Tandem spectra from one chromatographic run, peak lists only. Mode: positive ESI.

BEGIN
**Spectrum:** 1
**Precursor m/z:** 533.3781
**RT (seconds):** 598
mass/charge | Relative
:--- | :---
533.384 | 100
147.117 | 10
337.103 | 10
113.104 | 8
325.198 | 7
531.378 | 7
93.071 | 7
111.063 | 6
146.982 | 6
149.039 | 5
249.109 | 5
407.317 | 5
473.281 | 5
119.086 | 5
251.130 | 5
163.096 | 5
259.246 | 5
531.547 | 4
472.353 | 4
282.282 | 4
177.093 | 4
448.339 | 4
289.143 | 4
252.267 | 4
319.273 | 4
211.167 | 4
531.328 | 4
529.401 | 4
END

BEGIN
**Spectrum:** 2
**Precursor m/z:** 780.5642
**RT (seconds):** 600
mass/charge | Relative
:--- | :---
780.557 | 100
233.176 | 74
737.509 | 70
365.132 | 69
612.416 | 68
487.326 | 65
505.331 | 64
291.216 | 62
197.115 | 55
777.623 | 54
465.370 | 54
778.528 | 54
117.091 | 51
184.071 | 51
234.181 | 46
337.105 | 44
323.264 | 39
175.131 | 37
447.292 | 37
778.625 | 36
506.336 | 34
133.085 | 32
778.468 | 32
558.416 | 32
476.327 | 31
389.243 | 28
777.531 | 28
245.125 | 28
483.381 | 27
629.444 | 27
244.161 | 27
215.169 | 27
738.488 | 27
273.697 | 26
776.561 | 26
562.361 | 25
END

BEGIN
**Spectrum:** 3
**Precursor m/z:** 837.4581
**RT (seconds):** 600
mass/charge | Relative
:--- | :---
837.464 | 100
309.277 | 49
310.283 | 33
707.395 | 22
183.102 | 17
834.699 | 15
835.579 | 13
833.584 | 12
311.280 | 11
735.377 | 11
293.208 | 10
708.399 | 10
781.400 | 9
427.075 | 9
369.012 | 8
337.098 | 8
115.114 | 8
834.460 | 7
143.108 | 7
834.636 | 7
662.479 | 7
834.535 | 7
117.090 | 7
179.171 | 7
187.132 | 7
492.374 | 7
125.001 | 6
319.216 | 6
600.460 | 6
189.093 | 6
533.374 | 6
737.438 | 6
271.265 | 6
651.467 | 6
510.208 | 6
418.284 | 6
END

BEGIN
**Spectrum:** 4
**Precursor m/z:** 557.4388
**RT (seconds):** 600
mass/charge | Relative
:--- | :---
557.438 | 100
255.229 | 18
555.412 | 9
149.064 | 8
109.101 | 8
554.411 | 8
107.115 | 8
173.115 | 8
554.481 | 7
167.035 | 7
216.150 | 7
133.083 | 7
256.231 | 6
125.092 | 6
269.136 | 6
167.088 | 6
501.476 | 6
493.373 | 6
538.440 | 6
161.019 | 6
205.039 | 5
300.123 | 5
419.064 | 5
231.123 | 5
193.120 | 5
END

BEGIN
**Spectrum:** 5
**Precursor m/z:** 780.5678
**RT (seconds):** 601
mass/charge | Relative
:--- | :---
233.175 | 100
184.072 | 93
175.136 | 75
465.369 | 67
777.627 | 67
447.300 | 64
365.138 | 63
157.120 | 57
777.507 | 56
291.216 | 54
337.102 | 52
776.625 | 48
778.568 | 48
737.503 | 41
466.378 | 41
505.340 | 39
133.084 | 35
762.630 | 33
283.173 | 33
409.341 | 32
679.495 | 30
467.313 | 30
117.091 | 28
115.070 | 27
451.352 | 27
483.353 | 27
563.381 | 27
226.930 | 26
229.149 | 26
738.506 | 25
621.427 | 25
613.799 | 25
409.774 | 24
295.232 | 24
113.133 | 24
691.416 | 23
END

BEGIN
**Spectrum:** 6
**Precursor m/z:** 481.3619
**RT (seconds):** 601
mass/charge | Relative
:--- | :---
481.361 | 100
478.359 | 14
133.097 | 11
203.075 | 9
100.110 | 7
275.161 | 7
137.094 | 6
230.077 | 6
159.067 | 6
136.118 | 6
233.207 | 6
331.263 | 6
217.162 | 6
420.353 | 5
179.178 | 5
361.156 | 5
111.078 | 5
175.111 | 5
401.331 | 5
343.218 | 5
105.066 | 4
177.088 | 4
337.099 | 4
242.155 | 4
END

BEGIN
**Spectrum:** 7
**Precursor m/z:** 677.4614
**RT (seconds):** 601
mass/charge | Relative
:--- | :---
365.135 | 100
337.103 | 40
677.469 | 26
366.134 | 8
674.526 | 6
338.104 | 5
675.459 | 4
674.473 | 4
END

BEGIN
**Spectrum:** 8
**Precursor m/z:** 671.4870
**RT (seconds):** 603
mass/charge | Relative
:--- | :---
671.485 | 100
335.214 | 16
227.128 | 16
669.460 | 13
443.336 | 10
336.212 | 10
249.156 | 8
362.239 | 8
321.244 | 8
601.457 | 7
317.209 | 7
669.504 | 6
297.887 | 6
373.216 | 6
151.120 | 6
137.135 | 6
300.284 | 5
337.236 | 5
119.084 | 5
399.233 | 5
331.218 | 5
334.219 | 5
336.248 | 5
133.116 | 5
361.236 | 5
652.617 | 5
669.412 | 5
93.070 | 5
109.068 | 5
183.084 | 5
529.421 | 5
642.408 | 5
168.915 | 5
391.240 | 5
273.133 | 5
607.588 | 5
END

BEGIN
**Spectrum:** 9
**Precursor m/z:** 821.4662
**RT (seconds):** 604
mass/charge | Relative
:--- | :---
821.466 | 100
819.583 | 6
563.375 | 5
157.121 | 5
653.349 | 5
817.605 | 5
233.173 | 4
177.114 | 4
496.334 | 3
307.259 | 3
354.245 | 3
692.331 | 3
184.075 | 3
819.507 | 3
503.318 | 3
817.563 | 3
321.247 | 3
425.209 | 3
159.110 | 3
539.292 | 3
598.261 | 3
765.436 | 3
119.084 | 3
337.104 | 3
691.322 | 3
251.094 | 2
95.084 | 2
335.013 | 2
439.796 | 2
819.455 | 2
185.120 | 2
306.210 | 2
735.482 | 2
339.134 | 2
796.537 | 2
152.154 | 2
END

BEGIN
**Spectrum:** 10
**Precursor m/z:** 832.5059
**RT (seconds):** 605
mass/charge | Relative
:--- | :---
309.276 | 100
537.270 | 89
639.338 | 79
341.009 | 34
640.339 | 31
538.268 | 30
481.206 | 24
379.132 | 23
423.084 | 23
611.349 | 22
369.012 | 22
381.159 | 21
310.281 | 20
409.218 | 18
509.201 | 18
437.215 | 16
322.997 | 16
435.200 | 15
365.132 | 15
119.087 | 14
829.614 | 14
509.275 | 14
471.147 | 13
359.024 | 12
377.086 | 12
351.072 | 11
828.644 | 11
177.111 | 11
637.372 | 11
482.206 | 10
139.110 | 10
829.558 | 10
505.348 | 10
388.019 | 10
829.681 | 9
527.214 | 9
END

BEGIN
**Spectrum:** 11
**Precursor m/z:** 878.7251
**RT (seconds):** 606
mass/charge | Relative
:--- | :---
309.276 | 100
451.354 | 44
878.723 | 25
469.363 | 23
310.281 | 21
452.353 | 17
265.213 | 9
808.603 | 7
429.365 | 6
467.379 | 6
291.222 | 5
273.186 | 5
252.181 | 5
875.637 | 5
221.142 | 5
249.143 | 5
453.353 | 5
311.275 | 4
289.217 | 4
875.585 | 4
876.600 | 4
END

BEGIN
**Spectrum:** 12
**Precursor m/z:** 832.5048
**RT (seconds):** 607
mass/charge | Relative
:--- | :---
309.277 | 100
537.265 | 77
639.335 | 68
481.202 | 35
538.272 | 23
310.281 | 22
335.148 | 18
435.198 | 17
279.085 | 15
640.340 | 14
830.592 | 14
367.031 | 14
611.335 | 12
407.134 | 12
507.227 | 12
323.004 | 11
547.434 | 11
499.142 | 11
369.008 | 10
583.282 | 10
408.143 | 9
423.084 | 9
351.070 | 9
453.143 | 9
341.009 | 9
829.627 | 9
350.992 | 9
377.082 | 9
409.215 | 8
481.123 | 8
379.069 | 8
295.008 | 8
539.267 | 7
563.291 | 7
395.098 | 7
441.102 | 7
END

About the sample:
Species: Homo sapiens
Mass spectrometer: maXis
Study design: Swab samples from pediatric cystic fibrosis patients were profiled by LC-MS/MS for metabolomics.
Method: maXis LC-MS/MS
Clinical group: pediatric cystic fibrosis
Study: Pediatric CF samples
Tags: Cystic fibrosis, pediatric
